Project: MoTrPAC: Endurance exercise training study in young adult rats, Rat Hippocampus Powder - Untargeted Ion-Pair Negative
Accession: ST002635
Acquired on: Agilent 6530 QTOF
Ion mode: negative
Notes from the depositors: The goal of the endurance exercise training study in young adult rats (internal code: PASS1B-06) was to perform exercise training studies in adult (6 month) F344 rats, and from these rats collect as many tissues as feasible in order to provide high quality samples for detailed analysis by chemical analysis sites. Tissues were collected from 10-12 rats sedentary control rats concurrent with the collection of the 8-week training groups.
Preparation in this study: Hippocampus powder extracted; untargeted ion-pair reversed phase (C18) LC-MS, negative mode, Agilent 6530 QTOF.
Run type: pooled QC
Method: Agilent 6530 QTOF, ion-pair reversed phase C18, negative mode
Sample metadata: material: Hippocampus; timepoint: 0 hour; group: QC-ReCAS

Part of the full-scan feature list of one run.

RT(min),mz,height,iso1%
14.26,935.002,1.0e3,-
14.26,943.028,9.6e2,-
14.26,918.023,9.6e2,-
14.26,917.005,8.9e2,-
14.27,953.013,2.3e3,-
14.27,1158.033,2.0e3,-
14.27,1079.010,1.9e3,-
14.27,1175.007,1.9e3,-
14.27,1155.009,1.8e3,-
14.27,1133.017,1.8e3,-
14.27,1132.035,1.8e3,-
14.27,1128.021,1.7e3,-
14.27,1125.004,1.7e3,-
14.27,1159.010,1.7e3,-
14.27,1157.006,1.7e3,-
14.27,1141.015,1.6e3,-
14.27,1048.020,1.6e3,97
14.27,1059.000,1.5e3,-
14.27,1119.017,1.5e3,-
14.27,1099.020,1.3e3,-
14.27,1022.999,1.2e3,-
14.27,999.011,1.2e3,-
14.27,952.022,1.1e3,-
14.27,968.012,1.1e3,-
14.27,933.002,9.4e2,-
14.29,1171.013,2.4e3,66
14.29,295.219,2.4e3,-
14.29,1191.022,2.0e3,96
14.29,1131.016,1.9e3,-
14.29,1108.023,1.9e3,-
14.29,1169.014,1.7e3,-
14.29,1187.016,1.7e3,-
14.29,1057.017,1.7e3,-
14.29,1004.011,1.6e3,-
14.29,1084.997,1.5e3,-
14.29,992.023,1.4e3,-
14.29,1028.017,1.4e3,-
14.29,1009.009,1.3e3,-
14.29,968.994,1.1e3,-
14.29,957.000,1.1e3,-
14.31,1054.017,2.1e3,77
14.31,1142.023,2.0e3,-
14.31,1091.001,2.0e3,-
14.31,1154.030,1.9e3,-
14.31,472.247,1.9e3,-
14.31,1109.006,1.9e3,-
14.31,1153.009,1.8e3,-
14.31,1067.007,1.8e3,-
14.31,1089.006,1.7e3,-
14.31,1161.006,1.6e3,-
14.31,1163.017,1.6e3,-
14.31,989.007,1.3e3,-
14.31,946.015,1.3e3,-
14.31,997.007,1.3e3,-
14.31,112.983,1.3e3,-
14.31,380.195,1.3e3,-
14.31,934.016,1.2e3,-
14.31,1021.009,1.1e3,-
14.31,947.000,1.1e3,-
14.31,928.013,1.1e3,-
14.31,477.937,1.1e3,-
14.31,916.010,1.1e3,-
14.31,910.993,9.7e2,-
14.31,511.000,9.0e2,-
14.32,1177.017,2.4e3,73
14.32,1193.014,2.3e3,-
14.32,981.999,2.1e3,-
14.32,1196.022,2.1e3,-
14.32,1010.009,2.0e3,-
14.32,471.989,2.0e3,-
14.32,1040.021,2.0e3,70
14.32,1176.023,1.9e3,-
14.32,1140.026,1.8e3,-
14.32,1100.025,1.8e3,-
14.32,1112.023,1.8e3,-
14.32,1050.021,1.8e3,-
14.32,1053.012,1.8e3,-
14.32,1120.020,1.8e3,-
14.32,1092.028,1.7e3,-
14.32,1185.006,1.7e3,-
14.32,1183.009,1.7e3,-
14.32,1069.006,1.7e3,-
14.32,1071.003,1.7e3,-
14.32,1013.001,1.6e3,-
14.32,1073.006,1.5e3,-
14.32,1014.023,1.5e3,-
14.32,1030.011,1.5e3,-
14.32,1097.013,1.5e3,-
14.32,1075.008,1.5e3,-
14.32,556.261,1.3e3,-
14.32,972.017,1.2e3,-
14.32,942.999,1.1e3,-
14.32,931.004,1.0e3,-
14.32,930.001,9.8e2,-
14.32,834.015,9.6e2,-
14.32,948.986,9.2e2,-
14.32,293.202,8.7e2,-
14.34,451.292,3.1e3,-
14.34,1038.003,2.6e3,63
14.34,401.886,2.4e3,-
14.34,1103.007,1.9e3,-
14.34,1126.021,1.8e3,-
14.34,1064.021,1.8e3,-
14.34,1110.027,1.8e3,-
14.34,1151.010,1.8e3,-
14.34,1104.026,1.7e3,-
14.34,485.264,1.7e3,-
14.34,1098.021,1.7e3,-
14.34,1114.028,1.7e3,-
14.34,1060.015,1.6e3,80
14.34,1002.999,1.5e3,-
14.34,1099.000,1.5e3,-
14.34,1121.001,1.5e3,-
14.34,570.315,1.1e3,-
14.34,541.379,1.1e3,-
14.34,956.025,9.9e2,-
14.36,391.274,3.4e3,-
14.36,1088.018,1.9e3,-
14.36,1194.036,1.9e3,-
14.36,1132.019,1.8e3,-
14.36,1102.025,1.8e3,-
14.36,998.020,1.8e3,-
14.36,1080.020,1.8e3,-
14.36,1144.034,1.7e3,-
14.36,1152.030,1.6e3,-
14.36,389.987,1.6e3,-
14.36,991.004,1.2e3,-
14.36,954.996,1.1e3,-
14.36,925.004,1.0e3,85
14.36,551.306,9.8e2,-
14.36,893.988,9.4e2,-
14.37,1136.032,2.2e3,-
14.37,1168.023,2.2e3,-
14.37,1116.015,2.0e3,-
14.37,1090.023,1.9e3,-
14.37,1197.022,1.9e3,-
14.37,231.937,1.8e3,-
14.37,1112.998,1.6e3,-
14.37,1051.008,1.6e3,-
14.37,1012.004,1.6e3,-
14.37,1015.006,1.6e3,85
14.37,986.009,1.5e3,-
14.37,986.996,1.3e3,-
14.37,942.002,1.2e3,-
14.37,938.011,1.1e3,-
14.37,115.918,9.8e2,-
14.37,1124.172,9.6e2,-
14.37,932.994,9.1e2,-
14.39,1160.030,1.7e3,-
14.39,939.013,1.4e3,-
14.39,992.021,1.4e3,-
14.39,965.006,1.0e3,-
14.41,1156.019,2.0e3,-
14.41,1024.011,2.0e3,-
14.41,1096.016,1.8e3,-
14.41,1173.000,1.8e3,-
14.41,1046.009,1.8e3,-
14.41,1146.016,1.7e3,-
14.41,1178.016,1.7e3,-
14.41,1014.012,1.5e3,-
14.41,971.000,1.4e3,-
14.41,316.910,1.4e3,-
14.41,474.965,1.2e3,-
14.41,950.012,1.1e3,-
14.41,632.257,9.9e2,-
14.42,1062.011,2.3e3,-
14.42,1086.013,2.3e3,-
14.42,469.015,2.0e3,-
14.42,1166.022,2.0e3,-
14.42,1198.021,1.9e3,-
14.42,1036.020,1.9e3,-
14.42,382.207,1.8e3,-
14.42,1028.007,1.8e3,-
14.42,1018.011,1.8e3,-
14.42,1147.002,1.7e3,-
14.42,1092.999,1.5e3,-
14.42,995.998,1.5e3,-
14.42,595.294,1.5e3,-
14.42,1025.001,1.4e3,-
14.42,960.009,1.4e3,-
14.42,407.252,1.4e3,-
14.42,976.004,1.3e3,-
14.42,958.009,1.3e3,-
14.42,922.003,1.2e3,71
14.42,943.993,1.2e3,-
14.42,919.999,1.2e3,-
14.42,945.996,1.1e3,-
14.42,380.194,1.1e3,-
14.42,934.004,9.9e2,-
14.42,100.931,9.2e2,-
14.44,379.145,3.7e3,-
14.44,787.225,2.9e3,-
14.44,468.272,2.1e3,-
14.44,1102.016,2.0e3,-
14.44,1182.025,2.0e3,-
14.44,1058.009,1.9e3,-
14.44,1150.026,1.8e3,-
14.44,1162.020,1.7e3,-
14.44,1138.014,1.7e3,-
14.44,1040.011,1.6e3,-
14.44,998.997,1.6e3,88
14.44,1042.148,1.6e3,-
14.44,966.005,1.6e3,-
14.44,542.300,1.5e3,-
14.44,954.004,1.4e3,-
14.44,892.990,1.4e3,-
14.44,974.005,1.3e3,-
14.44,912.004,1.3e3,-
14.44,598.954,1.0e3,-
14.46,1142.015,2.0e3,-
14.46,1034.016,2.0e3,-
14.46,1158.019,2.0e3,-
14.46,1130.026,1.7e3,-
14.46,1092.026,1.7e3,-
14.46,1105.013,1.6e3,-
14.46,998.008,1.5e3,-
14.46,493.325,1.4e3,-
14.46,978.985,9.4e2,-
14.47,979.006,1.2e3,-
14.47,399.316,1.1e3,-
14.47,924.016,9.4e2,-
14.47,1027.013,8.8e2,-
14.49,1006.022,1.8e3,-
14.49,1185.026,1.6e3,-
14.49,986.026,1.5e3,-
14.49,1040.033,1.5e3,-
14.49,994.023,1.5e3,-
14.49,1007.011,1.0e3,-
14.51,494.282,2.7e3,-
14.51,980.993,2.3e3,-
14.51,486.866,2.3e3,-
14.51,1194.035,2.0e3,-
14.51,1072.018,2.0e3,-
14.51,1148.021,2.0e3,-
14.51,1174.031,1.9e3,-
14.51,1124.014,1.8e3,-
14.51,1008.013,1.7e3,-
14.51,978.020,1.7e3,-
14.51,1110.019,1.6e3,-
14.51,1004.010,1.6e3,-
14.51,1151.016,1.5e3,-
14.51,1002.003,1.5e3,-
14.51,984.994,1.4e3,-
14.51,545.266,1.4e3,-
14.51,952.003,1.3e3,-
14.51,916.006,1.3e3,-
14.51,554.289,1.2e3,-
14.51,944.009,1.2e3,-
14.51,513.978,1.1e3,-
14.51,932.012,1.1e3,-
14.51,593.005,1.0e3,-
14.51,940.008,9.6e2,-
14.52,1152.023,2.2e3,-
14.52,573.299,2.0e3,-
14.52,1188.020,2.0e3,-
14.52,1180.024,1.9e3,-
14.52,132.920,1.9e3,-
14.52,1118.999,1.4e3,-
14.52,1037.003,9.4e2,-
14.54,496.303,2.8e3,51
14.54,489.352,2.3e3,-
14.54,498.284,1.9e3,-
14.54,586.314,1.8e3,-
14.54,387.014,1.7e3,-
14.54,1050.020,1.4e3,-
14.54,1163.013,1.3e3,-
14.54,553.991,9.7e2,-
14.54,787.590,9.0e2,-
14.56,494.321,2.3e3,-
14.56,1186.020,2.0e3,-
14.56,1120.008,1.7e3,-
14.56,316.913,1.7e3,-
14.56,389.992,1.5e3,-
14.56,143.987,1.4e3,-
14.56,1066.013,1.2e3,75
14.56,822.592,9.1e2,-
14.56,392.965,9.0e2,-
14.56,945.003,8.9e2,-
14.57,491.311,1.6e3,-
14.57,926.008,1.2e3,-
14.57,938.004,1.2e3,-
14.57,945.993,1.0e3,-
14.59,1196.040,1.3e3,73
14.59,968.017,1.3e3,-
14.59,1183.052,1.2e3,-
14.59,964.015,1.1e3,-
14.59,970.023,1.0e3,-
14.59,960.027,1.0e3,-
14.61,1134.032,1.8e3,-
14.61,737.059,1.8e3,-
14.61,1164.047,1.6e3,-
14.61,1126.041,1.6e3,-
14.61,565.334,1.5e3,-
14.61,1052.031,1.4e3,-
14.61,1120.046,1.4e3,-
14.61,1004.022,1.3e3,-
14.61,1107.032,1.3e3,-
14.61,63.992,1.1e3,-
14.61,1054.036,1.1e3,-
14.61,1012.023,1.1e3,-
14.61,1179.024,1.1e3,-
14.61,653.079,9.7e2,-
14.61,1049.030,9.7e2,-
14.61,1029.029,9.6e2,-
14.61,1189.047,9.6e2,-
14.62,1070.214,3.4e3,43
14.62,1160.949,3.1e3,-
14.62,824.555,3.0e3,62
14.62,1155.190,2.3e3,57
14.62,314.172,1.9e3,-
14.62,1064.462,1.8e3,-
14.62,979.484,1.6e3,-
14.62,1100.034,1.6e3,72
14.62,1104.035,1.5e3,-
14.62,776.505,1.5e3,-
14.62,823.034,1.5e3,-
14.62,1056.031,1.4e3,-
14.62,1122.034,1.4e3,-
14.62,1192.046,1.4e3,-
14.62,1066.037,1.3e3,-
14.62,297.244,1.3e3,-
14.62,1139.038,1.2e3,-
14.62,1143.027,1.2e3,-
14.62,633.281,1.2e3,-
14.62,607.377,1.2e3,-
14.62,1044.033,1.1e3,-
14.62,551.320,1.1e3,-
14.62,1030.028,1.0e3,-
14.62,1131.052,1.0e3,-
14.62,645.129,9.4e2,-
14.62,1063.029,9.1e2,-
14.62,518.270,9.1e2,-
14.62,1181.034,8.8e2,-
14.64,985.236,3.6e3,58
14.64,478.148,2.5e3,-
14.64,227.202,2.5e3,-
14.64,505.346,2.2e3,-
14.64,754.523,2.1e3,-
14.64,1070.039,1.7e3,-
14.64,632.282,1.5e3,-
14.64,745.471,1.5e3,-
14.64,1124.035,1.5e3,-
14.64,475.333,1.4e3,-
14.64,900.052,1.4e3,-
14.64,1186.037,1.3e3,87
14.64,1190.039,1.2e3,-
14.64,1065.034,1.1e3,-
14.64,477.951,1.1e3,-
14.64,1103.037,1.0e3,-
14.64,912.009,9.8e2,-
14.64,727.645,9.2e2,-
14.64,978.033,8.8e2,-
14.66,475.176,3.0e3,-
14.66,554.454,2.2e3,-
14.66,390.313,1.9e3,-
14.66,1128.029,1.4e3,59
14.66,1020.023,1.3e3,-
14.66,1016.049,1.3e3,-
14.66,298.156,1.2e3,-
14.66,1109.038,1.2e3,-
14.66,1135.038,1.2e3,101
14.66,1026.030,1.1e3,-
14.66,1034.027,1.1e3,-
14.66,1195.039,1.1e3,-
14.66,925.342,1.1e3,-
14.66,1058.030,1.0e3,-
14.66,1045.022,9.3e2,-
14.67,503.230,3.3e3,-
14.67,591.182,3.1e3,-
14.67,501.344,2.6e3,-
14.67,624.349,2.6e3,57
14.67,755.383,2.3e3,-
14.67,676.160,2.3e3,-
14.67,316.920,1.9e3,-
14.67,761.136,1.8e3,-
14.67,527.325,1.7e3,-
14.67,1010.317,1.7e3,-
14.67,846.113,1.5e3,-
14.67,560.153,1.4e3,-
14.67,573.357,1.2e3,-
14.67,1048.032,1.2e3,-
14.67,931.091,1.1e3,-
14.67,956.014,1.1e3,-
14.67,938.018,9.0e2,-
14.67,1119.035,8.9e2,-
14.69,652.081,2.7e3,-
14.69,281.173,2.4e3,-
14.69,1184.045,1.7e3,-
14.69,557.178,1.7e3,-
14.69,1180.036,1.6e3,-
14.69,563.127,1.4e3,-
14.69,1068.019,1.3e3,-
14.69,648.104,1.2e3,-
14.69,738.057,1.1e3,-
14.69,659.344,1.0e3,-
14.69,618.297,9.9e2,-
14.69,662.332,9.3e2,-
14.69,974.012,8.8e2,-
14.71,199.170,3.8e3,-
14.71,397.226,3.4e3,-
